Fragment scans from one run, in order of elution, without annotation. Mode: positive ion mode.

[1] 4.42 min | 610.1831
* 355.0694 ... 1000
* 285.0091 ... 343
* 221.0840 ... 229
* 299.0612 ... 187
* 239.0945 ... 151
* 149.0447 ... 132
* 281.0507 ... 126
* 400.9840 ... 88
* 418.9942 ... 72
* 415.0357 ... 64

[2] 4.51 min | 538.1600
* 301.0582 ... 1000
* 299.0610 ... 887
* 149.0446 ... 669
* 283.0477 ... 593
* 417.0337 ... 568
* 281.0504 ... 498
* 300.0616 ... 445
* 346.9735 ... 347
* 282.0508 ... 227
* 167.0551 ... 227

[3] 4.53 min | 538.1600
* 521.1602 ... 1000
* 505.1073 ... 384
* 520.3671 ... 167
* 283.0255 ... 129
* 281.0289 ... 83
* 282.1008 ... 53
* 519.3862 ... 34

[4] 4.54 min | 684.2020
* 359.0275 ... 1000
* 341.0175 ... 434
* 225.0425 ... 370
* 285.0089 ... 351
* 149.0445 ... 336
* 221.0834 ... 251
* 355.0687 ... 226
* 299.0618 ... 172
* 281.0508 ... 149
* 91.0572 ... 143

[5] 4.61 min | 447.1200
* 431.0926 ... 1000
* 430.3583 ... 196
* 429.2914 ... 174
* 438.1349 ... 74
* 343.0192 ... 47
* 174.9455 ... 46
* 439.0180 ... 45
* 428.5152 ... 35

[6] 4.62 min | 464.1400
* 404.9409 ... 1000
* 322.8245 ... 606
* 164.9197 ... 483
* 446.0035 ... 463
* 180.8934 ... 322
* 306.0856 ... 240
* 184.0708 ... 225
* 436.3107 ... 168
* 367.0362 ... 158
* 377.4294 ... 155

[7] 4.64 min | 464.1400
* 447.2212 ... 1000
* 446.1465 ... 737
* 452.8341 ... 506
* 455.1299 ... 179
* 455.8898 ... 142
* 419.8490 ... 139
* 434.3779 ... 125
* 404.0515 ... 102
* 458.2969 ... 94
* 418.3379 ... 71

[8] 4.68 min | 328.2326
* 311.1870 ... 1000
* 310.1662 ... 155
* 133.0229 ... 117
* 178.0627 ... 103
* 134.1054 ... 100
* 222.0861 ... 66
* 281.1295 ... 62
* 240.1113 ... 57
* 177.0488 ... 56
* 293.0453 ... 50

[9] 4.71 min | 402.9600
* 385.2088 ... 1000
* 386.1534 ... 451
* 394.0102 ... 180
* 387.9682 ... 178
* 384.2957 ... 160
* 283.2001 ... 87
* 386.9120 ... 68
* 370.9794 ... 46
* 359.2661 ... 42
* 394.8410 ... 39

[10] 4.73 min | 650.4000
* 633.4564 ... 1000
* 641.9716 ... 559
* 632.4971 ... 109
* 590.4226 ... 45
* 615.3240 ... 36
* 620.1721 ... 33

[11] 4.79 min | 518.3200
* 501.3376 ... 1000
* 509.8030 ... 976
* 500.4389 ... 168
* 483.1985 ... 76
* 506.8380 ... 52
* 420.7288 ... 42
* 458.2422 ... 40
* 415.2066 ... 36
* 502.3868 ... 32
* 507.4700 ... 31

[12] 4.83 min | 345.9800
* 328.0504 ... 1000
* 108.0442 ... 613
* 310.0403 ... 277
* 268.9781 ... 248
* 258.0294 ... 194
* 270.9564 ... 110
* 112.0995 ... 97
* 302.0184 ... 85

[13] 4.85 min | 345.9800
* 328.0687 ... 1000
* 301.9546 ... 281
* 329.1147 ... 255
* 327.1893 ... 122
* 336.9578 ... 42
* 338.1973 ... 33
* 330.0012 ... 32
* 108.0284 ... 31

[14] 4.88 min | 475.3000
* 419.2251 ... 1000
* 458.2634 ... 328
* 466.4954 ... 259
* 457.3048 ... 212
* 363.2247 ... 143
* 416.2623 ... 85
* 445.1603 ... 52

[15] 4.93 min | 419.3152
* 401.1535 ... 1000
* 402.1472 ... 896
* 363.2490 ... 544
* 389.1846 ... 467
* 275.2099 ... 375
* 410.9546 ... 132
* 127.1397 ... 131
* 293.2622 ... 110
* 403.0814 ... 99
* 410.1402 ... 90

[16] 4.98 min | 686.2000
* 431.0653 ... 1000
* 429.0536 ... 421
* 430.0904 ... 350
* 357.0367 ... 152
* 341.0696 ... 145
* 668.3661 ... 124
* 355.0186 ... 118
* 343.0023 ... 87
* 356.0927 ... 86
* 669.3746 ... 79

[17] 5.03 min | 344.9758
* 327.1351 ... 1000
* 328.1730 ... 799
* 326.1819 ... 157
* 328.9793 ... 145
* 309.0938 ... 61
* 299.2148 ... 42
* 315.0511 ... 34

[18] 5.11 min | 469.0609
* 355.0431 ... 1000
* 457.8016 ... 173
* 451.1881 ... 147
* 459.9109 ... 102
* 452.2663 ... 78
* 334.9476 ... 67
* 439.0644 ... 58
* 450.3282 ... 42
* 460.7975 ... 33
* 425.0457 ... 32

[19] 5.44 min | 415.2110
* 119.0435 ... 1000
* 295.0868 ... 256
* 406.4261 ... 102
* 397.1123 ... 81
* 277.0574 ... 77
* 126.9809 ... 65
* 132.9999 ... 62
* 398.0444 ... 43
* 279.0971 ... 38
* 91.0764 ... 34

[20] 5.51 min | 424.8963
* 158.9206 ... 1000
* 407.1402 ... 266
* 406.1926 ... 237
* 383.9792 ... 92
* 330.9351 ... 86
* 310.9828 ... 81
* 416.4677 ... 59
* 408.1007 ... 57
* 389.0641 ... 54
* 395.0732 ... 41

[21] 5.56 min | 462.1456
* 291.9380 ... 1000
* 402.9619 ... 869
* 362.9084 ... 593
* 444.0256 ... 579
* 205.9567 ... 351
* 309.9488 ... 329
* 229.9560 ... 327
* 404.9404 ... 326
* 385.9248 ... 325
* 386.8757 ... 250

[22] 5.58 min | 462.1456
* 445.0488 ... 1000
* 367.8847 ... 324
* 444.0149 ... 301
* 420.9019 ... 255
* 347.9955 ... 70
* 385.8701 ... 63
* 438.9280 ... 54
* 445.8118 ... 48
* 454.0313 ... 47
* 453.2658 ... 46

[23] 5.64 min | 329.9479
* 312.0623 ... 1000
* 288.8739 ... 457
* 311.1862 ... 322
* 313.0828 ... 222
* 225.1323 ... 138
* 253.9774 ... 79
* 252.9776 ... 72
* 226.1606 ... 60
* 306.9105 ... 57
* 215.7731 ... 49

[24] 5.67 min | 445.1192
* 398.8554 ... 1000
* 359.0282 ... 718
* 158.9638 ... 696
* 304.8687 ... 308
* 341.0173 ... 296
* 149.0448 ... 209
* 327.8839 ... 177
* 380.8444 ... 159
* 345.9380 ... 123
* 167.0547 ... 107

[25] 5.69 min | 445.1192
* 429.0747 ... 1000
* 436.8310 ... 159
* 403.8451 ... 137
* 427.0459 ... 94
* 158.9029 ... 59
* 340.9684 ... 55
* 428.0886 ... 48

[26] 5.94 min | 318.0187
* 300.1836 ... 1000
* 301.1261 ... 254
* 299.2321 ... 185
* 277.0016 ... 92
* 221.2094 ... 68
* 273.2812 ... 60
* 276.0417 ... 52
* 199.1664 ... 48
* 282.1033 ... 44
* 213.1821 ... 44

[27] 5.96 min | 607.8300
* 590.7084 ... 1000
* 591.3714 ... 345
* 589.3071 ... 89
* 494.2024 ... 62
* 598.9448 ... 60
* 493.1632 ... 45
* 514.0462 ... 39
* 572.3607 ... 37

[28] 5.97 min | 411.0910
* 293.9343 ... 1000
* 394.0821 ... 688
* 205.9570 ... 608
* 327.0786 ... 572
* 199.9479 ... 531
* 296.9955 ... 397
* 317.8580 ... 376
* 133.0645 ... 314
* 315.0056 ... 309
* 91.9639 ... 246

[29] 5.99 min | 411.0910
* 369.7514 ... 1000
* 393.0817 ... 907
* 393.9987 ... 634
* 297.0004 ... 383
* 387.9027 ... 186
* 403.0862 ... 121
* 351.0161 ... 106
* 402.1227 ... 93
* 365.2125 ... 84
* 367.1463 ... 81

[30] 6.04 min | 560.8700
* 543.4531 ... 1000
* 542.6783 ... 457
* 158.9208 ... 428
* 544.2754 ... 246
* 446.9244 ... 188
* 519.8063 ... 177
* 551.6725 ... 167
* 531.3837 ... 161
* 525.1766 ... 113
* 517.3508 ... 91

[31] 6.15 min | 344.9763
* 327.1398 ... 1000
* 326.1319 ... 222
* 328.1102 ... 187
* 328.9521 ... 151
* 250.8481 ... 95
* 309.1229 ... 40
* 289.2408 ... 39
* 230.9942 ... 37
* 288.3206 ... 37
* 304.0959 ... 37

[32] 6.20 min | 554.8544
* 460.8829 ... 1000
* 537.2137 ... 584
* 538.2072 ... 383
* 545.9841 ... 353
* 536.4747 ... 302
* 546.8339 ... 298
* 440.9602 ... 243
* 513.9004 ... 192
* 478.9895 ... 162
* 525.1154 ... 134

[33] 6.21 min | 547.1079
* 431.0991 ... 1000
* 433.1148 ... 396
* 359.0771 ... 157
* 303.0535 ... 141
* 357.0629 ... 112
* 285.0406 ... 87
* 429.8667 ... 60
* 335.8784 ... 52
* 158.9642 ... 50
* 209.1167 ... 48

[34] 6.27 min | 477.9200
* 436.8582 ... 1000
* 454.8328 ... 221
* 460.1249 ... 149
* 363.0566 ... 147
* 461.0872 ... 119
* 364.0161 ... 77
* 383.8841 ... 66
* 459.2957 ... 49
* 376.9455 ... 40

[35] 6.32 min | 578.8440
* 561.3223 ... 1000
* 560.4457 ... 461
* 562.1555 ... 364
* 158.9625 ... 284
* 570.0600 ... 220
* 537.8359 ... 204
* 465.0404 ... 175
* 535.2682 ... 152
* 544.3741 ... 145
* 563.2198 ... 133

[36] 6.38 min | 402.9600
* 385.1703 ... 1000
* 386.0165 ... 500
* 308.9920 ... 258
* 283.2242 ... 257
* 387.9779 ... 199
* 384.2562 ... 193
* 289.0159 ... 143
* 394.3428 ... 120
* 361.9692 ... 112
* 368.3194 ... 94

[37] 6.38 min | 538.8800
* 398.8546 ... 1000
* 492.8405 ... 834
* 301.0587 ... 788
* 149.0448 ... 615
* 299.0613 ... 591
* 300.0618 ... 507
* 283.0479 ... 499
* 421.8710 ... 478
* 417.0336 ... 431
* 416.8655 ... 410

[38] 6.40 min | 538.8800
* 521.1735 ... 1000
* 522.1012 ... 557
* 497.8585 ... 478
* 505.0382 ... 327
* 520.3002 ... 206
* 506.1356 ... 162
* 283.0143 ... 97
* 515.9039 ... 95
* 281.1073 ... 83
* 282.0556 ... 67

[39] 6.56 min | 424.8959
* 158.8971 ... 1000
* 407.1516 ... 784
* 406.1621 ... 681
* 383.8944 ... 147
* 408.1600 ... 120
* 311.0374 ... 108
* 415.9759 ... 106
* 389.1721 ... 106
* 350.0784 ... 98
* 395.2787 ... 90

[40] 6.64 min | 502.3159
* 485.1880 ... 1000
* 484.1553 ... 649
* 460.7430 ... 567
* 461.8512 ... 406
* 361.2565 ... 280
* 494.0854 ... 206
* 493.3156 ... 153
* 415.1371 ... 130
* 485.8606 ... 98
* 388.0740 ... 84

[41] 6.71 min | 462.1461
* 445.1249 ... 1000
* 444.2650 ... 526
* 427.0540 ... 261
* 420.8735 ... 213
* 367.9431 ... 142
* 347.9946 ... 72
* 439.0744 ... 56
* 443.4719 ... 49
* 386.0995 ... 47
* 452.6799 ... 42

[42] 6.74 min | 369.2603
* 299.1645 ... 1000
* 255.1092 ... 902
* 351.1745 ... 394
* 209.0663 ... 250
* 165.0466 ... 234
* 195.0475 ... 207
* 281.0372 ... 132
* 352.1866 ... 121
* 327.1215 ... 109
* 277.1694 ... 86

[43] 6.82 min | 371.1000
* 165.0881 ... 1000
* 285.0092 ... 840
* 166.0925 ... 382
* 195.0985 ... 258
* 301.1168 ... 244
* 233.1504 ... 225
* 256.1595 ... 168
* 91.0574 ... 157
* 151.0725 ... 142
* 255.1560 ... 123

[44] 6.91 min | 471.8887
* 454.1513 ... 1000
* 358.0996 ... 817
* 455.0107 ... 799
* 357.0559 ... 705
* 453.2120 ... 620
* 441.2148 ... 517
* 377.8924 ... 454
* 462.7905 ... 434
* 430.9104 ... 142
* 442.2165 ... 140

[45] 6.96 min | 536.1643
* 299.0611 ... 1000
* 281.0505 ... 560
* 149.0446 ... 411
* 415.0354 ... 306
* 344.9757 ... 214
* 167.0551 ... 132
* 359.0276 ... 129
* 221.0840 ... 89
* 223.0630 ... 79
* 341.0171 ... 71

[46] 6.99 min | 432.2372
* 98.9841 ... 1000
* 119.0854 ... 171
* 362.0260 ... 91
* 120.0884 ... 82
* 414.0802 ... 73
* 312.2973 ... 68
* 135.0800 ... 64
* 133.0854 ... 62
* 208.9521 ... 61
* 233.1500 ... 57

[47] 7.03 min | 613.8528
* 572.8604 ... 1000
* 596.2144 ... 264
* 597.2305 ... 229
* 595.5003 ... 216
* 590.9240 ... 198
* 357.0559 ... 193
* 358.0519 ... 153
* 356.0980 ... 104
* 499.1682 ... 84
* 355.1374 ... 62

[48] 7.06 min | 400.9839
* 383.2219 ... 1000
* 329.1675 ... 553
* 201.0807 ... 470
* 386.0343 ... 292
* 371.2692 ... 217
* 365.1000 ... 172
* 382.3210 ... 170
* 311.2405 ... 168
* 355.2203 ... 167
* 227.0907 ... 159

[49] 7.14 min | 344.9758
* 327.0723 ... 1000
* 326.0714 ... 653
* 288.2888 ... 502
* 286.8939 ... 201
* 344.9803 ... 152
* 268.9769 ... 128
* 289.2931 ... 117
* 268.8857 ... 112
* 269.9763 ... 111
* 174.8986 ... 97

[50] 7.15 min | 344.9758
* 327.1140 ... 1000
* 326.0861 ... 213
* 328.0934 ... 160
* 328.9443 ... 115
* 288.3401 ... 84
* 299.1378 ... 71
* 314.8912 ... 57
* 309.2235 ... 49
* 285.1224 ... 41

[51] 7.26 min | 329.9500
* 311.1919 ... 1000
* 312.1244 ... 983
* 313.0495 ... 571
* 288.9001 ... 289
* 283.2601 ... 129
* 254.1522 ... 100
* 270.1483 ... 84
* 253.0840 ... 80
* 295.1270 ... 74
* 286.1370 ... 71

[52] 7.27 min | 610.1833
* 355.0692 ... 1000
* 285.0091 ... 340
* 221.0841 ... 213
* 299.0611 ... 190
* 149.0446 ... 131
* 239.0946 ... 131
* 281.0504 ... 115
* 400.9828 ... 75
* 415.0367 ... 72
* 418.9940 ... 68

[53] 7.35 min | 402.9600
* 385.1860 ... 1000
* 386.1518 ... 417
* 384.2352 ... 287
* 387.9187 ... 281
* 283.2328 ... 262
* 393.9647 ... 127
* 357.2631 ... 124
* 373.2403 ... 94
* 288.8264 ... 90
* 371.1545 ... 78

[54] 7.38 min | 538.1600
* 460.9507 ... 1000
* 301.0583 ... 954
* 299.0611 ... 808
* 521.9179 ... 805
* 149.0446 ... 651
* 281.0505 ... 547
* 417.0335 ... 538
* 522.9150 ... 415
* 520.0240 ... 415
* 283.0481 ... 400

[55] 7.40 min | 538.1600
* 521.1483 ... 1000
* 505.1180 ... 332
* 520.1814 ... 323
* 496.8562 ... 179
* 477.8197 ... 96
* 281.0483 ... 76
* 283.0719 ... 71
* 521.9679 ... 63
* 497.8404 ... 60
* 519.3585 ... 47

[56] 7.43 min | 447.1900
* 431.0905 ... 1000
* 429.1890 ... 588
* 430.1545 ... 204
* 119.0156 ... 179
* 417.1541 ... 104
* 120.0872 ... 95
* 428.4388 ... 68
* 401.1496 ... 62
* 174.8641 ... 61
* 403.2195 ... 47

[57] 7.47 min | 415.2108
* 119.0351 ... 1000
* 295.0739 ... 268
* 397.2192 ... 143
* 277.0472 ... 71
* 126.9745 ... 65
* 133.0182 ... 57
* 279.0744 ... 38
* 227.0629 ... 33
* 91.0847 ... 32
* 247.0510 ... 32

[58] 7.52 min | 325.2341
* 255.1326 ... 1000
* 211.1065 ... 421
* 307.1551 ... 405
* 308.2096 ... 129
* 279.1345 ... 112
* 165.0455 ... 66
* 209.1080 ... 65
* 269.2026 ... 62
* 297.2111 ... 50
* 289.1533 ... 45

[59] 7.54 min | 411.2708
* 393.2250 ... 1000
* 365.2223 ... 568
* 394.2684 ... 315
* 265.1008 ... 137
* 297.0878 ... 130
* 402.3932 ... 123
* 369.2840 ... 114
* 133.0582 ... 113
* 367.2085 ... 89
* 383.2317 ... 88

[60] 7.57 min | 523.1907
* 506.1939 ... 1000
* 505.2292 ... 746
* 504.5052 ... 240
* 443.2008 ... 188
* 488.2081 ... 183
* 481.9102 ... 161
* 467.2389 ... 120
* 514.2941 ... 87
* 487.2889 ... 72
* 463.1230 ... 64

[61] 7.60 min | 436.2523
* 419.1641 ... 1000
* 418.2110 ... 506
* 322.0732 ... 416
* 342.8462 ... 405
* 427.9987 ... 281
* 401.2495 ... 205
* 324.8910 ... 180
* 353.9395 ... 167
* 323.0172 ... 165
* 391.9867 ... 155

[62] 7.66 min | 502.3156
* 485.3092 ... 1000
* 484.2443 ... 372
* 493.5356 ... 194
* 361.3444 ... 145
* 460.8993 ... 111
* 461.9349 ... 84
* 472.3260 ... 82
* 415.2726 ... 81
* 397.3719 ... 69
* 494.4109 ... 59

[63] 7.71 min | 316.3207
* 298.1693 ... 1000
* 299.1042 ... 590
* 214.0284 ... 333
* 270.1729 ... 214
* 195.1159 ... 210
* 275.1111 ... 138
* 226.1873 ... 136
* 211.2260 ... 116
* 106.0795 ... 110
* 285.9757 ... 83

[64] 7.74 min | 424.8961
* 158.9186 ... 1000
* 407.1686 ... 936
* 406.1773 ... 345
* 408.0769 ... 286
* 389.2813 ... 146
* 395.2704 ... 124
* 379.1772 ... 116
* 383.9896 ... 100
* 416.1759 ... 86
* 368.1606 ... 83

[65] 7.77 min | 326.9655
* 309.1329 ... 1000
* 251.0290 ... 461
* 281.1436 ... 245
* 233.1444 ... 99
* 269.0944 ... 91
* 308.1571 ... 87
* 257.1577 ... 86
* 310.1411 ... 84
* 271.0512 ... 74
* 133.0644 ... 56

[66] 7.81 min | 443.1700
* 425.2117 ... 1000
* 413.2327 ... 480
* 309.0633 ... 395
* 158.8931 ... 336
* 119.0486 ... 326
* 434.8835 ... 230
* 401.7269 ... 195
* 426.2570 ... 195
* 293.1529 ... 157
* 279.0841 ... 153

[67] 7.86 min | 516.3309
* 499.2434 ... 1000
* 498.3647 ... 872
* 507.9127 ... 593
* 474.9595 ... 547
* 481.2075 ... 295
* 475.9889 ... 202
* 455.8858 ... 199
* 460.2216 ... 169
* 486.2889 ... 143
* 494.0197 ... 106

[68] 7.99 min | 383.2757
* 269.1322 ... 1000
* 313.1548 ... 501
* 165.0856 ... 289
* 209.0770 ... 255
* 247.1515 ... 108
* 365.2171 ... 62
* 269.7401 ... 56
* 337.2076 ... 54

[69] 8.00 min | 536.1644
* 299.0612 ... 1000
* 281.0506 ... 602
* 149.0446 ... 521
* 344.9759 ... 366
* 167.0551 ... 181
* 520.9165 ... 138
* 415.0353 ... 131
* 359.0278 ... 130
* 221.0840 ... 102
* 223.0631 ... 68

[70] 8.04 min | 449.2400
* 432.1991 ... 1000
* 431.2554 ... 598
* 393.0783 ... 415
* 440.4312 ... 202
* 433.0995 ... 201
* 315.1580 ... 188
* 419.2440 ... 117
* 414.2562 ... 97
* 403.2229 ... 94
* 413.2717 ... 70

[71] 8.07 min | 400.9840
* 318.9791 ... 1000
* 383.1860 ... 579
* 201.0558 ... 431
* 329.1025 ... 425
* 385.9467 ... 189
* 382.2399 ... 172
* 311.1466 ... 131
* 331.1394 ... 127
* 336.9900 ... 93
* 281.1998 ... 90

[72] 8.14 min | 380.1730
* 299.0164 ... 1000
* 180.9800 ... 416
* 198.9898 ... 311
* 265.1767 ... 216
* 107.9670 ... 194
* 242.9550 ... 185
* 309.2011 ... 183
* 99.0074 ... 181
* 255.0258 ... 143
* 152.9338 ... 120

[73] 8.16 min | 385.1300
* 165.0880 ... 1000
* 220.9722 ... 733
* 166.0925 ... 421
* 270.1749 ... 361
* 202.9617 ... 309
* 269.1717 ... 239
* 209.1142 ... 119
* 248.1692 ... 88
* 166.0802 ... 87
* 210.1184 ... 79

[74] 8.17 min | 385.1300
* 303.0306 ... 1000
* 270.1639 ... 113
* 220.9479 ... 107
* 367.2371 ... 67
* 269.1659 ... 65
* 314.2021 ... 62
* 165.0548 ... 34

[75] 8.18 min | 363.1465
* 251.0465 ... 1000
* 307.1089 ... 783
* 344.9758 ... 628
* 151.0725 ... 131
* 233.1510 ... 101
* 293.1722 ... 86
* 345.1422 ... 76
* 317.2075 ... 72
* 281.1722 ... 72
* 269.0809 ... 72

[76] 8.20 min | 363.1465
* 345.0938 ... 1000
* 307.0945 ... 920
* 327.1341 ... 307
* 247.0488 ... 245
* 346.1509 ... 143
* 317.1683 ... 142
* 335.1774 ... 80
* 293.1292 ... 74
* 354.3142 ... 74
* 269.0778 ... 67

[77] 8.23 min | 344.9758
* 327.1557 ... 1000
* 328.1403 ... 155
* 326.1335 ... 153
* 328.9367 ... 79
* 288.3289 ... 73
* 241.1691 ... 65
* 309.1946 ... 62
* 299.1519 ... 62
* 285.1029 ... 56
* 298.2192 ... 44

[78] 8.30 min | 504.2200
* 487.2294 ... 1000
* 486.2884 ... 167
* 431.2245 ... 99
* 469.2569 ... 83
* 494.9213 ... 44
* 421.9218 ... 30

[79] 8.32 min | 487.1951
* 119.0352 ... 1000
* 469.2374 ... 547
* 470.2255 ... 235
* 441.2340 ... 118
* 478.1165 ... 89
* 478.8828 ... 87
* 457.2344 ... 69
* 251.1604 ... 54
* 443.2641 ... 54
* 468.4710 ... 53

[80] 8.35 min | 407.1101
* 389.1959 ... 1000
* 325.0034 ... 805
* 390.1674 ... 236
* 398.3983 ... 138
* 351.2256 ... 96
* 371.2303 ... 95
* 379.2690 ... 90
* 363.1116 ... 80
* 361.1945 ... 74
* 347.1168 ... 63

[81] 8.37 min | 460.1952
* 443.1578 ... 1000
* 377.9776 ... 991
* 442.2548 ... 574
* 418.7169 ... 434
* 414.2516 ... 402
* 415.2160 ... 306
* 380.0869 ... 220
* 404.2526 ... 124
* 425.2341 ... 111
* 397.0863 ... 104

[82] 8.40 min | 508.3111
* 491.2137 ... 1000
* 473.1396 ... 908
* 490.1732 ... 466
* 270.1255 ... 176
* 465.1562 ... 175
* 499.7921 ... 136
* 452.1925 ... 121
* 499.0887 ... 120
* 480.3129 ... 77
* 478.0425 ... 77

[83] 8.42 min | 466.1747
* 393.0848 ... 1000
* 337.0213 ... 228
* 448.1165 ... 137
* 294.3133 ... 98
* 449.1488 ... 77
* 121.0281 ... 69
* 429.9377 ... 60
* 406.9355 ... 59
* 384.7639 ... 59
* 369.6648 ... 58

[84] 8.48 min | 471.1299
* 453.2242 ... 1000
* 441.2161 ... 349
* 454.2037 ... 306
* 244.1440 ... 175
* 371.2659 ... 168
* 357.1453 ... 158
* 401.1902 ... 139
* 462.1724 ... 132
* 452.3155 ... 126
* 435.3816 ... 118

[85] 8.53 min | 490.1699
* 431.1956 ... 1000
* 473.1892 ... 587
* 472.2682 ... 581
* 413.1659 ... 448
* 481.1379 ... 288
* 119.0150 ... 258
* 444.1882 ... 222
* 481.8294 ... 150
* 455.1924 ... 126
* 473.8087 ... 122

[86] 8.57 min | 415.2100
* 119.0611 ... 1000
* 295.1042 ... 255
* 397.2680 ... 106
* 277.1003 ... 75
* 127.0108 ... 67
* 133.0345 ... 57
* 279.1170 ... 40

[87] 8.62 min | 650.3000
* 632.4869 ... 1000
* 615.3522 ... 938
* 633.3231 ... 881
* 587.2917 ... 318
* 605.2973 ... 296
* 606.3748 ... 245
* 439.1880 ... 238
* 569.2513 ... 237
* 631.6495 ... 229
* 541.3014 ... 192

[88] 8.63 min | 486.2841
* 119.0854 ... 1000
* 263.0447 ... 214
* 207.1007 ... 213
* 469.1561 ... 196
* 372.2318 ... 195
* 133.0645 ... 161
* 390.2429 ... 148
* 238.0882 ... 134
* 416.1451 ... 92
* 462.9316 ... 88

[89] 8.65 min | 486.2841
* 468.2195 ... 1000
* 469.2094 ... 964
* 352.0461 ... 241
* 477.8732 ... 192
* 336.0977 ... 174
* 318.1812 ... 128
* 372.1842 ... 124
* 451.2038 ... 105
* 301.1564 ... 96
* 477.1643 ... 96

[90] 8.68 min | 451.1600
* 395.1031 ... 1000
* 433.1991 ... 708
* 387.1960 ... 492
* 434.1816 ... 157
* 394.1536 ... 91
* 405.2051 ... 54
* 415.2217 ... 53
* 416.2628 ... 52
* 331.1020 ... 51
* 442.4671 ... 50

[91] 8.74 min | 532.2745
* 515.2689 ... 1000
* 497.2552 ... 949
* 441.2088 ... 277
* 514.3068 ... 204
* 459.2329 ... 124
* 453.3010 ... 90
* 523.1679 ... 87
* 413.1935 ... 86
* 303.2376 ... 54
* 411.0745 ... 49

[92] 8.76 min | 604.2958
* 569.2762 ... 1000
* 513.2029 ... 595
* 587.3032 ... 512
* 531.3024 ... 128
* 586.4240 ... 125
* 485.1822 ... 98
* 469.2663 ... 98
* 543.3097 ... 84
* 487.2617 ... 71
* 493.2840 ... 68

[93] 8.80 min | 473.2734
* 401.2087 ... 1000
* 455.2625 ... 751
* 273.1420 ... 472
* 255.1454 ... 415
* 201.0745 ... 410
* 327.1905 ... 81
* 183.0275 ... 50
* 443.2572 ... 42
* 456.2119 ... 42
* 417.2452 ... 38

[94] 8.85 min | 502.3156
* 485.2897 ... 1000
* 484.3229 ... 726
* 493.5782 ... 289
* 361.2617 ... 207
* 467.3041 ... 192
* 472.2322 ... 156
* 442.2552 ... 134
* 415.2642 ... 115
* 456.2202 ... 113
* 426.1881 ... 111

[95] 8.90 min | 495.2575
* 477.2895 ... 1000
* 395.2437 ... 793
* 221.0732 ... 214
* 478.2601 ... 126
* 327.1519 ... 121
* 439.1360 ... 88
* 381.0980 ... 86
* 453.7416 ... 78
* 377.1474 ... 74
* 415.2670 ... 57

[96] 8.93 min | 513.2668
* 495.2745 ... 1000
* 513.2739 ... 495
* 496.3239 ... 330
* 504.9240 ... 291
* 483.2371 ... 240
* 504.0835 ... 192
* 457.3524 ... 188
* 467.2022 ... 169
* 399.1140 ... 143
* 273.0289 ... 135

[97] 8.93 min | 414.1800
* 229.0800 ... 1000
* 209.1169 ... 278
* 135.0803 ... 111
* 228.0864 ... 42
* 227.0831 ... 36

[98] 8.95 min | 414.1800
* 397.1422 ... 1000
* 229.0549 ... 763
* 209.0767 ... 198
* 396.4685 ... 90
* 228.0616 ... 37
* 227.0533 ... 30

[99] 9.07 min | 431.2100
* 413.1888 ... 1000
* 320.0901 ... 641
* 119.0352 ... 580
* 319.0514 ... 348
* 120.0282 ... 219
* 281.1030 ... 216
* 414.1723 ... 188
* 280.0761 ... 158
* 320.8820 ... 134
* 279.0597 ... 130

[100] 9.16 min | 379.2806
* 265.1499 ... 1000
* 309.1542 ... 526
* 361.1873 ... 295
* 333.2522 ... 157
* 303.2003 ... 142
* 362.1236 ... 100
* 349.2252 ... 53
* 233.1467 ... 48

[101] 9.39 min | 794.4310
* 184.0731 ... 1000
* 209.1167 ... 152
* 173.0956 ... 140
* 123.0240 ... 139
* 135.0796 ... 88
* 111.0443 ... 69
* 178.2001 ... 63
* 564.0533 ... 60
* 495.0721 ... 58
* 537.5040 ... 54

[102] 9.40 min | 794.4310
* 759.3884 ... 1000
* 777.3678 ... 122
* 687.3389 ... 115
* 776.3292 ... 70

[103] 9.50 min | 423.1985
* 405.2577 ... 1000
* 406.2677 ... 783
* 323.1719 ... 754
* 367.1601 ... 639
* 404.3160 ... 341
* 201.0983 ... 152
* 261.0865 ... 131
* 210.1639 ... 126
* 388.3075 ... 117
* 353.1992 ... 84

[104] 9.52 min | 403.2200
* 331.1466 ... 1000
* 201.0767 ... 403
* 203.0754 ... 388
* 202.0754 ... 357
* 330.1682 ... 312
* 385.2079 ... 277
* 313.1253 ... 189
* 329.1276 ... 108
* 312.1307 ... 71
* 386.0908 ... 67

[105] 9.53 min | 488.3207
* 470.2071 ... 1000
* 471.2127 ... 916
* 453.2349 ... 321
* 394.1264 ... 318
* 445.1751 ... 317
* 479.4848 ... 200
* 442.2525 ... 192
* 133.0176 ... 183
* 377.1806 ... 180
* 452.4175 ... 108

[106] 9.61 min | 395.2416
* 221.0970 ... 1000
* 277.1553 ... 401
* 339.1776 ... 381
* 377.1902 ... 165
* 201.0477 ... 156
* 347.2107 ... 97
* 295.1815 ... 66
* 203.0815 ... 59
* 83.0604 ... 44
* 85.0182 ... 42

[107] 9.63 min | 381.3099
* 364.2586 ... 1000
* 346.2657 ... 889
* 363.2936 ... 759
* 328.2570 ... 193
* 329.2451 ... 140
* 347.2489 ... 128
* 311.2178 ... 68

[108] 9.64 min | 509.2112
* 491.3363 ... 1000
* 492.2234 ... 863
* 453.1988 ... 320
* 474.2816 ... 312
* 381.2185 ... 186
* 481.3514 ... 162
* 490.3979 ... 151
* 500.8318 ... 140
* 424.1992 ... 114
* 479.2076 ... 99

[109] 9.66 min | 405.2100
* 238.0779 ... 1000
* 237.0926 ... 723
* 387.1550 ... 351
* 192.0674 ... 162
* 135.0263 ... 151
* 191.0732 ... 131
* 220.0766 ... 114
* 136.0388 ... 93
* 219.0515 ... 80
* 388.1782 ... 80

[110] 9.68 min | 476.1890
* 119.0557 ... 1000
* 459.2423 ... 998
* 430.2238 ... 812
* 399.1653 ... 489
* 458.2486 ... 390
* 420.2131 ... 326
* 251.1386 ... 299
* 267.1710 ... 277
* 279.1199 ... 263
* 441.2573 ... 242

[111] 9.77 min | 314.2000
* 296.1605 ... 1000
* 195.0535 ... 559
* 297.1107 ... 539
* 268.1584 ... 126
* 241.0541 ... 112
* 279.2086 ... 94
* 258.1466 ... 83
* 253.1426 ... 65
* 278.1516 ... 64
* 286.1928 ... 64

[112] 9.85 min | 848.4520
* 831.4606 ... 1000
* 759.3871 ... 492
* 715.3802 ... 434
* 741.3993 ... 346
* 643.3651 ... 202
* 830.6445 ... 133
* 813.3523 ... 100
* 747.5772 ... 62
* 687.4172 ... 40
* 832.1162 ... 38

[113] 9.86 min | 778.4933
* 761.4486 ... 1000
* 760.3817 ... 493
* 743.3873 ... 401
* 593.6526 ... 289
* 673.4438 ... 193
* 392.3543 ... 119
* 605.6683 ... 119
* 637.5587 ... 81
* 719.5564 ... 76
* 629.4227 ... 75

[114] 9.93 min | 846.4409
* 415.2751 ... 1000
* 432.1794 ... 761
* 661.6532 ... 437
* 811.5670 ... 325
* 829.5006 ... 228
* 828.4252 ... 199
* 810.9108 ... 193
* 793.5262 ... 156
* 801.2459 ... 154
* 783.6149 ... 138

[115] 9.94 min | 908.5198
* 891.4910 ... 1000
* 801.4842 ... 830
* 729.4022 ... 504
* 819.4614 ... 456
* 747.4479 ... 236
* 873.5786 ... 163
* 601.3608 ... 131
* 529.2892 ... 74
* 401.2455 ... 65
* 619.3167 ... 47

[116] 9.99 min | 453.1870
* 435.3385 ... 1000
* 210.1619 ... 522
* 227.1600 ... 329
* 436.3232 ... 250
* 244.1516 ... 219
* 226.1366 ... 196
* 417.3538 ... 102
* 208.0978 ... 43
* 418.3839 ... 34

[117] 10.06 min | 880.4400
* 665.2916 ... 1000
* 863.5265 ... 303
* 450.2428 ... 301
* 845.2493 ... 294
* 862.4421 ... 240
* 836.3544 ... 76
* 449.2339 ... 51
* 695.5444 ... 47
* 448.1255 ... 44
* 850.3450 ... 41

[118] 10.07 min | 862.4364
* 827.4788 ... 1000
* 862.4318 ... 799
* 844.4063 ... 775
* 845.4509 ... 758
* 677.5620 ... 624
* 695.2506 ... 252
* 651.7443 ... 159
* 826.3534 ... 121
* 818.4158 ... 116
* 728.1497 ... 105

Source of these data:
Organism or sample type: Homo sapiens
Mass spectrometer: LTQ Orbitrap Velos
Preparation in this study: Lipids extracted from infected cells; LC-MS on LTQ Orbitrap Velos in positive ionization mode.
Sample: treatment: icSARS-CoV delta ORF6 mutant infection; strain: 2B4; time: 48 h post-infection; dose: MOI 5; method: lipidomics, positive ionization, LTQ Orbitrap Velos; material: cells
Study: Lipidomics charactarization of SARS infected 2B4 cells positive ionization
